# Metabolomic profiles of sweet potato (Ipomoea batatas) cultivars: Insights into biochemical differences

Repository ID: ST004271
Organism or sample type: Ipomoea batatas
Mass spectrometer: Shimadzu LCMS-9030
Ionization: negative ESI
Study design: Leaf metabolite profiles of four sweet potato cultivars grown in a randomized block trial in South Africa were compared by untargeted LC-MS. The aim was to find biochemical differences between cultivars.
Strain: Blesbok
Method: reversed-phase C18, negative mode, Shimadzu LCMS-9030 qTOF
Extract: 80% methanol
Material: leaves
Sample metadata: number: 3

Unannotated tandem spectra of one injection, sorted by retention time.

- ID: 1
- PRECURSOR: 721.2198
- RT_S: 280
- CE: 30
210.897: 5
285.125: 20
565.244: 36
609.236: 42
610.187: 5
641.260: 34
721.222: 100

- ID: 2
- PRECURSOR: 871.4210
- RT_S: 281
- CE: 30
104.884: 3
697.364: 27
699.453: 7
871.420: 100

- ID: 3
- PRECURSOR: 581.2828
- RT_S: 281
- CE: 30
164.072: 70
206.082: 100
374.197: 39
581.286: 88

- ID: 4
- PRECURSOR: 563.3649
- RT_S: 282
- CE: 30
133.029: 6
135.044: 6
161.024: 100
161.101: 1
161.113: 3
179.035: 11
477.213: 6
519.225: 62
519.376: 2

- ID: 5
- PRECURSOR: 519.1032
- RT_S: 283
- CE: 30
133.029: 9
134.037: 2
135.045: 6
161.024: 100
161.093: 2
161.112: 2
179.035: 8
477.213: 1

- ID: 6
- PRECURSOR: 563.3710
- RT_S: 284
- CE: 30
133.029: 6
135.045: 5
161.024: 100
161.098: 3
161.109: 2
179.035: 12
381.083: 1
477.214: 6
519.225: 50
519.378: 1

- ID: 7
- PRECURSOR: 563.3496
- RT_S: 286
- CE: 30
133.030: 5
135.045: 6
161.024: 100
161.099: 3
161.109: 2
179.035: 14
381.083: 2
477.214: 5
519.225: 51

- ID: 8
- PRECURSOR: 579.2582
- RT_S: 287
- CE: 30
161.023: 100
507.767: 20

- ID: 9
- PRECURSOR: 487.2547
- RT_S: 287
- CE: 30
253.124: 100

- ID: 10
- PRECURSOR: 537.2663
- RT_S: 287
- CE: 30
164.072: 20
173.045: 12
179.035: 10
201.017: 16
206.082: 13
330.171: 22
375.070: 100
537.264: 24

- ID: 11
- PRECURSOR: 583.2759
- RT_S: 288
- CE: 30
164.071: 100

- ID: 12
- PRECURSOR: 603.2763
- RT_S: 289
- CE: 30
133.027: 5
135.045: 5
161.024: 64
164.072: 15
179.035: 14
206.082: 25
228.064: 10
374.198: 22
381.079: 4
603.278: 100

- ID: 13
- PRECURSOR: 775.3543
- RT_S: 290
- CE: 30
328.736: 22
593.319: 100
629.356: 20
739.375: 92

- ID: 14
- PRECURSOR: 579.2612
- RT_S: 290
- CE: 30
130.684: 48
161.023: 100

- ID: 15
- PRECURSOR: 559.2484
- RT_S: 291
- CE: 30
161.024: 50
206.083: 26
247.130: 19
330.171: 71
559.245: 100

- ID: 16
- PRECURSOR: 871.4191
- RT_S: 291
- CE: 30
697.366: 33
871.421: 100

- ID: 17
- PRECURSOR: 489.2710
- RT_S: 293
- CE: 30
121.193: 34
161.024: 100
467.770: 39

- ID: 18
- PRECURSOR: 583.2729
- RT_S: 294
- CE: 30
164.071: 91
206.080: 100
207.089: 65
375.053: 75

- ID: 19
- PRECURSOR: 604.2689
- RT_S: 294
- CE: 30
161.024: 100
179.035: 46
228.065: 41

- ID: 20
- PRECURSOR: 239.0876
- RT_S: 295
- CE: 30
139.039: 100

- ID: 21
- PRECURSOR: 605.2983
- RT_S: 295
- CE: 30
161.024: 81
605.297: 100

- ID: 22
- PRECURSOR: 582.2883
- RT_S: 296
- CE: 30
164.071: 67
582.282: 100

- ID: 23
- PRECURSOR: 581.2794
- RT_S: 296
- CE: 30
164.073: 55
206.081: 83
374.195: 19
563.271: 16
581.287: 100

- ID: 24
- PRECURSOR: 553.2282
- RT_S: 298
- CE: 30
127.001: 100
161.023: 44

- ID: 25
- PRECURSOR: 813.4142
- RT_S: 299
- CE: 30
769.392: 14
813.418: 100

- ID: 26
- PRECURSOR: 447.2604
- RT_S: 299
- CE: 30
379.080: 100

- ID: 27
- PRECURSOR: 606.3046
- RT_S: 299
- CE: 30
161.023: 33
162.026: 9
203.006: 2
420.712: 2
606.303: 100

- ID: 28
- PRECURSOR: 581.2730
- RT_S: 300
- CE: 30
164.072: 46
206.083: 100

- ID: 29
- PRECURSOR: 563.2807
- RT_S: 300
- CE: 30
133.030: 13
161.024: 83
164.071: 51
179.036: 12
206.086: 15
336.197: 9
354.204: 20
356.185: 16
519.226: 17
563.284: 100

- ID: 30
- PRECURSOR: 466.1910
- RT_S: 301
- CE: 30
164.072: 17
386.236: 100

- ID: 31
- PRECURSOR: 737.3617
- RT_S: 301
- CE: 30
293.212: 100
397.135: 83
415.146: 68

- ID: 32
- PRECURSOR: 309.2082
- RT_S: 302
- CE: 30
211.133: 100

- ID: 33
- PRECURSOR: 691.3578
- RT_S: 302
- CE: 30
293.213: 100

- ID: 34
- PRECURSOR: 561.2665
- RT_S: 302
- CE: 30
161.025: 64
164.071: 43
561.274: 100

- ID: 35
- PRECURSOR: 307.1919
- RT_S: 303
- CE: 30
111.045: 60
135.046: 100

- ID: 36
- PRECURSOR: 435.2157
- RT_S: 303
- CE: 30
104.707: 100

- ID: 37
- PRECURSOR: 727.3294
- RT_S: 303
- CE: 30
193.048: 100
293.212: 87

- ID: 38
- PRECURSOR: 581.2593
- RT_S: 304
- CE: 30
285.125: 100

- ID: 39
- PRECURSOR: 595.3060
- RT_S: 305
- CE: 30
164.072: 69
206.083: 100
595.304: 77

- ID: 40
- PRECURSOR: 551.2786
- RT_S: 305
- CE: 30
164.071: 100
206.084: 64

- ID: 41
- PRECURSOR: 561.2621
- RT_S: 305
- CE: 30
161.027: 74
164.070: 100
561.267: 74

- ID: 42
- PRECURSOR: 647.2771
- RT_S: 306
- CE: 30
161.024: 47
603.282: 100

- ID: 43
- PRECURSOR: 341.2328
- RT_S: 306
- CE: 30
171.103: 100

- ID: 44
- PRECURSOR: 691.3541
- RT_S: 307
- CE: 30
293.211: 100
415.147: 24

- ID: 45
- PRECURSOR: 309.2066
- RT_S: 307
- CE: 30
116.497: 100

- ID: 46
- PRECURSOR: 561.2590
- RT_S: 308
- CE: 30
161.024: 54
561.261: 100

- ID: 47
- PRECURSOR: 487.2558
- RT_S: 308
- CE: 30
149.221: 26
161.046: 100

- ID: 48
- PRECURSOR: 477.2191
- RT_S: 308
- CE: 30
161.025: 100

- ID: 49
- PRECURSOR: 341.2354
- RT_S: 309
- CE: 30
134.191: 100

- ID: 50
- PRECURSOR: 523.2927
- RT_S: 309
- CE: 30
161.025: 46
178.025: 20
431.244: 43
449.256: 100
523.291: 55

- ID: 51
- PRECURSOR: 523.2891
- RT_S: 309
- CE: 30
161.024: 71
431.245: 100
449.258: 65
523.291: 51

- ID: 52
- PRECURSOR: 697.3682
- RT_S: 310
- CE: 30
389.256: 14
697.366: 100

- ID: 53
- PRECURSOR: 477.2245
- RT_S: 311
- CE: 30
149.059: 72
197.118: 100

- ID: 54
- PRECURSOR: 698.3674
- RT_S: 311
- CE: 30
552.315: 7
698.369: 100

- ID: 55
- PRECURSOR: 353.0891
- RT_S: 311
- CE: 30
191.055: 100

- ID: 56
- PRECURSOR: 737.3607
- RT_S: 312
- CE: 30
293.213: 100
397.138: 38
415.148: 68

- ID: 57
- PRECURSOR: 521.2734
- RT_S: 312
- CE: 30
161.024: 100
312.200: 26
429.230: 56
447.236: 29
521.277: 36

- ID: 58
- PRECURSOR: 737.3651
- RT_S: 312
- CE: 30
275.200: 14
293.213: 100
397.135: 38
397.853: 5
415.144: 52

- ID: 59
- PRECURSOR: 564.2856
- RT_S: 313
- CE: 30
165.074: 51
564.284: 100

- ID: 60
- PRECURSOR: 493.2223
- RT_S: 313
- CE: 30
249.187: 38
293.176: 100
325.203: 63

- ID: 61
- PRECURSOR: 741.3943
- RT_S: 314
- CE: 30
535.313: 16
741.394: 100

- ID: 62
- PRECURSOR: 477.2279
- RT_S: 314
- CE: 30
160.907: 18
197.120: 100

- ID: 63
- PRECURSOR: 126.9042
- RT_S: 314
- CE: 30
126.905: 100

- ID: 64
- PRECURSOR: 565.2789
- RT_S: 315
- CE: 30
565.291: 100

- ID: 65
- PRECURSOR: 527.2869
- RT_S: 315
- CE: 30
291.195: 100

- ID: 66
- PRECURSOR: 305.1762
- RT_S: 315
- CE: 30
119.049: 100
130.075: 49
160.954: 58

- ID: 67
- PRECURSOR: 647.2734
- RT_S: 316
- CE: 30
135.047: 11
161.024: 51
179.036: 9
561.269: 14
603.283: 100

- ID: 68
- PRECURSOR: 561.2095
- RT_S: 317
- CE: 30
161.025: 62
293.176: 96
325.202: 100

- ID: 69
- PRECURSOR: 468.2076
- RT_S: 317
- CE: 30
147.047: 9
164.074: 39
388.250: 100

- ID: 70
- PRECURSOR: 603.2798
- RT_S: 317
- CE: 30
161.024: 56
603.285: 100

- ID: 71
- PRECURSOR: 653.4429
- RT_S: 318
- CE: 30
653.447: 100

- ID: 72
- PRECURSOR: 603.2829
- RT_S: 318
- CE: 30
161.025: 77
603.282: 100

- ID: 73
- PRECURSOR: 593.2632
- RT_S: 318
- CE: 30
209.046: 19
225.009: 11
593.263: 100

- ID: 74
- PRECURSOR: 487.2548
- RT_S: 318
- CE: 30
290.499: 100

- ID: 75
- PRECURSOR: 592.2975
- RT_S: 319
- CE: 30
592.245: 100

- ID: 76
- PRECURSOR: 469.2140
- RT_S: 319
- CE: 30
164.072: 59
165.076: 18
389.253: 100

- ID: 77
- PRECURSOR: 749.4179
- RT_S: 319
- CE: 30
130.943: 100

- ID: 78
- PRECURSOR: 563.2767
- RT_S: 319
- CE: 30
161.024: 100
179.035: 35

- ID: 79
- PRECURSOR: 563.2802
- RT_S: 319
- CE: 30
135.045: 8
142.925: 7
161.024: 48
164.072: 9
472.682: 5
563.288: 100

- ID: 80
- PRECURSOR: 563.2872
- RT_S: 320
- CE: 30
161.024: 49
563.287: 100

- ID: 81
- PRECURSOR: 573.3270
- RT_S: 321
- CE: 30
291.172: 38
291.198: 100

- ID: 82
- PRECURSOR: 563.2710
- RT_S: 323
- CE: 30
161.024: 100
326.752: 62

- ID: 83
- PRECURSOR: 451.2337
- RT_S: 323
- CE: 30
174.016: 100

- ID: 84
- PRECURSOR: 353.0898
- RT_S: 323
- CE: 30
191.055: 100

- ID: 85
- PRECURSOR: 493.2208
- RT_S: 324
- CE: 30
249.187: 41
275.167: 9
281.213: 12
293.176: 100
325.203: 27
331.195: 5

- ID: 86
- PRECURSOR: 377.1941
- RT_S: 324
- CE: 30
197.117: 100
288.932: 52

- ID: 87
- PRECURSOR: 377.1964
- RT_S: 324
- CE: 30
215.106: 100

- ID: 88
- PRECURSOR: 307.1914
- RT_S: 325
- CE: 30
112.743: 100

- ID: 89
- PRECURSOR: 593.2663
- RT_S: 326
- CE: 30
225.007: 8
593.264: 100

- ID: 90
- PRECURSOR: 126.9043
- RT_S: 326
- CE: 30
126.905: 100

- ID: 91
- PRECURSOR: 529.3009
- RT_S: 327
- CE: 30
293.212: 100

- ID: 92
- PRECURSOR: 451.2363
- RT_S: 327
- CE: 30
174.017: 100
359.462: 16

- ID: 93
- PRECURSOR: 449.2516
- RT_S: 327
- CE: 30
161.024: 100
287.227: 15
431.241: 15

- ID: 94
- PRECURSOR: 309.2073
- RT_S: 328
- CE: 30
197.117: 100
211.133: 30

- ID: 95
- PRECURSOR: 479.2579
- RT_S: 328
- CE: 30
161.024: 100
447.232: 27

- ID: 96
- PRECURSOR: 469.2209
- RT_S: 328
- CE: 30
161.024: 100
389.248: 44
469.221: 77

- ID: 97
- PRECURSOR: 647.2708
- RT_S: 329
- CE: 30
161.024: 48
603.285: 100

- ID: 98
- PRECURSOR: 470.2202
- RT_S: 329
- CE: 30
193.171: 60
309.895: 22
390.264: 100

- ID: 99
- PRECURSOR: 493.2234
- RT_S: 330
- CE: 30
293.176: 100

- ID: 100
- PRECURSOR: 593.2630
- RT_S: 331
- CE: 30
225.005: 18
593.264: 100

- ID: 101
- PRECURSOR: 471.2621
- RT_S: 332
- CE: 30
471.238: 100

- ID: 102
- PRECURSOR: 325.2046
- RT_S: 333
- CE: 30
136.053: 46
183.011: 100
261.444: 30
275.162: 54

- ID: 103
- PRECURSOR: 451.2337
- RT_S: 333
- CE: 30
417.009: 100

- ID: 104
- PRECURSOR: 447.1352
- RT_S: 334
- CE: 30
133.029: 12
135.046: 12
152.995: 9
161.025: 55
285.207: 9
447.135: 100

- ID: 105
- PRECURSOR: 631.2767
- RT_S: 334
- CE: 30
161.024: 54
587.289: 100

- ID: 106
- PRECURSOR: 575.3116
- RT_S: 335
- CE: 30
293.210: 100

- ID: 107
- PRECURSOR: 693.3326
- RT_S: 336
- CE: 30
195.010: 35
235.078: 38
249.185: 75
397.137: 100
415.145: 55

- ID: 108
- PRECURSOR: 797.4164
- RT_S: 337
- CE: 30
753.389: 59
779.412: 23
797.408: 69
797.426: 100

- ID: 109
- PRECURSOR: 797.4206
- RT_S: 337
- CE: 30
679.345: 17
753.404: 17
797.421: 100

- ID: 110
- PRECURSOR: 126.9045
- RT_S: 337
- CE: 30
126.905: 100

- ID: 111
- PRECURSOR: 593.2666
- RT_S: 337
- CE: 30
103.054: 7
593.264: 100

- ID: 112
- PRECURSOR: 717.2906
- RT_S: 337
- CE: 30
173.043: 52
351.074: 51
381.207: 70
555.259: 100

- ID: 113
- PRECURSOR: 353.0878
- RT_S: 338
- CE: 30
191.056: 100

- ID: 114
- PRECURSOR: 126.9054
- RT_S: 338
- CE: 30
126.905: 100

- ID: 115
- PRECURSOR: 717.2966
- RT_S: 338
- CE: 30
107.967: 35
381.208: 90
555.263: 100

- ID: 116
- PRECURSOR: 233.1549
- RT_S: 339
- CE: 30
182.602: 17
233.154: 100

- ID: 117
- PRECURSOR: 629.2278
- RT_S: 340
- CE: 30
161.023: 57
313.116: 48
468.181: 93
629.226: 100

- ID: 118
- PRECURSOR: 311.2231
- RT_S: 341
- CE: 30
183.014: 100
